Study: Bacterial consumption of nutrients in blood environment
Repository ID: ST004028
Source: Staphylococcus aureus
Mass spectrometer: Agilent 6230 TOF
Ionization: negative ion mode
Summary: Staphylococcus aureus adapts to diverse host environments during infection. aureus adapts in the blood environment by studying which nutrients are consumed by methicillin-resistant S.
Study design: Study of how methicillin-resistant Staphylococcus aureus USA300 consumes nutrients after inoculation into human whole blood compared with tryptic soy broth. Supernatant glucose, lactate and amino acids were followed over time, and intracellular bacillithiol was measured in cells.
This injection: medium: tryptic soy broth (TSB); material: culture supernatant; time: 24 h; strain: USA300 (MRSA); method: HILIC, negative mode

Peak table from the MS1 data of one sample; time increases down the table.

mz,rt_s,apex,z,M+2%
154.887,1379,7.6e3,-,-
111.873,1381,8.0e3,-,-
235.031,1382,5.9e3,-,-
90.150,1386,1.1e4,-,-
154.889,1386,6.4e3,-,-
1022.793,1388,5.8e3,-,-
222.874,1390,5.5e3,-,-
111.881,1391,8.4e3,-,-
90.145,1394,9.9e3,-,-
296.906,1394,7.5e3,-,-
212.842,1396,5.6e3,-,-
90.150,1400,1.0e4,-,-
1021.645,1407,8.2e3,-,-
111.880,1408,8.2e3,-,-
296.904,1417,7.8e3,-,-
